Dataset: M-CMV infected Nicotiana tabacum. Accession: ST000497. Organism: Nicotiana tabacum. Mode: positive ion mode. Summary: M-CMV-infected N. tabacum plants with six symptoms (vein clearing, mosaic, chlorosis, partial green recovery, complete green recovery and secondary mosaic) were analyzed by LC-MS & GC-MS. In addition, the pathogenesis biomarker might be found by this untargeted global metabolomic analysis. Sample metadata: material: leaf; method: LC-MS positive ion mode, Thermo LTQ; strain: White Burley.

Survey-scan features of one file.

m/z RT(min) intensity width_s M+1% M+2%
179.0 0.02 6.0e4 2 - -
178.1 0.02 4.8e4 2 - -
281.9 0.02 4.7e4 2 - -
296.8 0.02 3.4e4 2 - -
264.9 0.02 2.8e4 3 - -
210.9 0.02 2.6e4 2 - -
364.8 0.02 2.6e4 1 - -
193.0 0.02 1.7e4 2 - -
264.1 0.02 1.5e4 2 - -
396.3 0.02 1.4e4 2 - -
515.8 0.52 2.9e4 3 - -
709.5 0.52 2.1e4 3 - -
623.2 0.52 2.0e4 3 - -
474.0 0.53 3.1e4 2 - -
434.4 0.53 2.5e4 6 - -
744.9 0.53 2.4e4 3 - -
687.1 0.53 2.3e4 2 - -
305.3 0.53 2.1e4 3 - -
378.7 0.53 1.9e4 3 - -
407.8 0.53 1.5e4 1 - -
684.3 0.53 1.5e4 2 - -
216.8 0.53 7.1e4 5 - -
251.8 0.53 6.3e4 5 - -
155.0 0.53 5.4e4 5 - -
674.1 0.53 4.7e4 4 - -
432.2 0.53 3.4e4 3 - -
545.9 0.53 3.1e4 5 - -
804.0 0.53 2.8e4 6 - -
671.7 0.53 2.8e4 3 - -
254.8 0.53 2.7e4 3 - -
479.6 0.53 2.6e4 4 - -
448.7 0.53 2.2e4 3 - -
388.0 0.53 2.1e4 5 - -
829.3 0.53 1.9e4 3 - -
565.4 0.53 1.9e4 2 - -
609.4 0.53 1.8e4 5 - -
302.5 0.53 1.7e4 3 - -
463.1 0.53 1.7e4 3 - -
535.1 0.53 1.6e4 3 - -
550.5 0.53 1.6e4 2 - -
611.0 0.53 1.6e4 3 - -
958.3 0.53 1.6e4 3 - -
289.0 0.53 1.4e4 4 - -
253.8 0.54 4.3e4 3 - -
644.7 0.54 4.2e4 2 - -
495.9 0.54 4.0e4 5 - -
392.5 0.54 3.9e4 3 - -
481.9 0.54 3.8e4 3 - -
415.9 0.54 3.7e4 3 - -
400.8 0.54 3.6e4 5 - -
432.7 0.54 3.6e4 3 - -
559.0 0.54 3.5e4 3 - -
160.2 0.54 3.4e4 5 - -
196.9 0.54 3.4e4 5 - -
306.6 0.54 3.3e4 5 - -
688.9 0.54 3.3e4 7 - -
770.0 0.54 3.3e4 6 - -
512.8 0.54 3.2e4 3 54 -
480.4 0.54 3.1e4 3 - -
203.2 0.54 3.0e4 4 - -
551.6 0.54 3.0e4 4 - -
639.6 0.54 2.9e4 3 - -
801.9 0.54 2.8e4 2 - -
632.2 0.54 2.5e4 3 - -
483.1 0.54 2.5e4 3 - -
469.1 0.54 2.5e4 3 - -
377.5 0.54 2.4e4 3 - -
505.4 0.54 2.4e4 3 - -
237.9 0.54 2.4e4 3 - -
490.1 0.54 2.3e4 4 - -
484.1 0.54 2.3e4 5 - -
851.5 0.54 2.3e4 6 - -
681.1 0.54 2.3e4 2 - -
501.9 0.54 2.2e4 3 - -
394.7 0.54 2.2e4 2 - -
604.3 0.54 2.1e4 3 - -
664.0 0.54 2.1e4 4 - -
265.9 0.54 2.0e4 5 - -
629.0 0.54 1.9e4 2 - -
795.8 0.54 1.9e4 3 - -
457.3 0.54 1.8e4 3 - -
498.8 0.54 1.8e4 3 - -
396.4 0.54 1.8e4 5 - -
211.0 0.54 1.7e4 3 - -
647.5 0.54 1.7e4 2 - -
282.7 0.54 1.7e4 3 - -
427.9 0.54 1.6e4 3 - -
641.8 0.54 1.6e4 7 - -
526.5 0.54 1.6e4 3 - -
814.3 0.54 1.4e4 3 - -
198.8 0.55 6.7e4 4 - -
703.0 0.55 5.4e4 2 - -
516.9 0.55 5.3e4 3 - -
430.2 0.55 5.3e4 3 - -
443.0 0.55 5.2e4 6 - -
531.0 0.55 3.9e4 3 - -
509.8 0.55 3.7e4 3 - -
692.2 0.55 3.7e4 3 - -
444.1 0.55 3.7e4 6 - -
602.6 0.55 3.6e4 3 - -
